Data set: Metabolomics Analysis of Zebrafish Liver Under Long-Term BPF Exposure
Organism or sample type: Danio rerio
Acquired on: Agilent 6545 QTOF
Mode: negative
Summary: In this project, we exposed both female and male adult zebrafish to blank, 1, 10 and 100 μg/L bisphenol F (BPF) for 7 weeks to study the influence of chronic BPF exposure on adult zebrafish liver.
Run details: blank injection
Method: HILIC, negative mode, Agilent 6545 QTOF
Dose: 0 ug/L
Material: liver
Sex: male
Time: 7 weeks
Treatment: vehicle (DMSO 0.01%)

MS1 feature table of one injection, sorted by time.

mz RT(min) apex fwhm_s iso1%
281.0 0.16 2.7e2 26 -
93.0 0.71 2.5e2 6 -
265.1 0.74 2.7e2 6 -
915.6 1.11 2.8e2 4 -
396.9 1.47 2.7e2 8 -
259.9 1.69 2.8e2 8 -
381.1 1.70 2.7e2 5 -
85.0 1.95 2.8e2 8 -
125.9 2.25 2.8e2 11 -
89.0 2.47 2.8e2 7 -
966.0 2.95 2.7e2 29 -
167.1 2.95 2.6e2 14 -
85.0 3.01 2.5e2 9 -
195.9 3.08 2.6e2 10 -
238.1 3.21 2.9e2 17 -
265.1 3.31 2.6e2 9 -
470.0 3.33 2.3e2 7 -
125.9 3.35 2.7e2 8 -
154.0 3.40 2.7e2 9 -
281.0 3.49 2.6e2 6 -
150.0 3.51 2.5e2 13 -
195.9 3.86 2.7e2 14 -
140.1 3.88 2.7e2 12 -
238.1 3.99 2.7e2 7 -
239.1 3.99 2.7e2 5 -
157.1 4.39 2.8e2 14 -
338.9 4.47 2.5e2 11 -
485.1 4.87 2.9e2 6 -
165.0 4.89 2.8e2 15 -
149.0 5.14 2.8e2 7 -
195.9 5.14 2.7e2 15 -
135.9 5.40 2.8e2 11 -
297.2 5.42 2.4e2 15 -
101.1 5.47 2.5e2 10 -
252.1 5.48 2.7e2 4 -
195.9 5.63 2.8e2 17 -
101.1 5.95 2.7e2 27 -
325.2 5.95 2.7e2 12 -
128.0 6.03 2.7e2 5 -
279.1 6.35 2.6e2 4 -
272.9 6.35 2.5e2 8 -
560.9 6.50 2.8e2 18 -
131.1 6.86 2.9e2 4 -
157.1 7.09 2.6e2 13 -
188.1 7.37 2.8e2 4 -
191.0 7.47 2.7e2 26 -
204.9 8.62 2.6e2 6 -
85.0 8.77 2.8e2 7 -
560.9 10.14 2.7e2 10 -
85.0 10.36 2.8e2 10 -
560.9 10.84 2.7e2 18 -
85.0 10.91 2.3e2 5 -
157.0 11.01 2.8e2 16 -
560.9 11.09 2.7e2 8 -
339.9 11.55 2.9e2 5 -
560.9 11.77 2.3e2 6 -
156.9 11.78 2.6e2 9 -
115.1 11.80 2.6e2 12 -
339.9 11.87 2.5e2 11 -
250.0 12.43 2.4e2 10 -
97.0 13.91 2.5e2 10 -
415.0 16.61 2.5e2 8 -
183.0 16.76 2.5e2 12 -
415.0 17.48 2.5e2 6 -
179.0 17.71 2.7e2 18 -
246.0 17.75 2.7e2 21 -
325.0 17.76 2.8e2 7 -
246.0 17.86 2.3e2 9 -
491.0 17.90 2.7e2 26 -
325.0 18.18 2.5e2 7 -
491.0 18.43 2.6e2 24 -
325.0 18.56 2.6e2 12 -
491.0 18.88 2.7e2 9 -
246.0 19.10 2.7e2 6 -
491.0 19.13 2.8e2 41 -
129.0 19.15 2.7e2 10 -
325.0 19.40 2.8e2 30 -
95.0 19.85 2.8e2 6 -
281.0 19.98 2.8e2 22 -
325.0 20.03 2.8e2 12 -
196.0 20.55 2.6e2 11 -
265.0 21.00 2.4e2 6 -
95.0 21.12 2.5e2 7 -
325.0 21.12 2.5e2 14 -
281.0 21.63 2.9e2 19 -
491.0 21.65 2.7e2 8 -
325.0 21.97 2.9e2 20 -
281.0 22.09 2.8e2 13 -
265.0 22.32 2.9e2 5 -
129.0 22.89 2.8e2 23 -
265.0 22.90 2.5e2 12 -
325.0 23.62 2.8e2 16 -
129.0 23.64 2.6e2 4 -
246.0 23.79 2.7e2 31 -
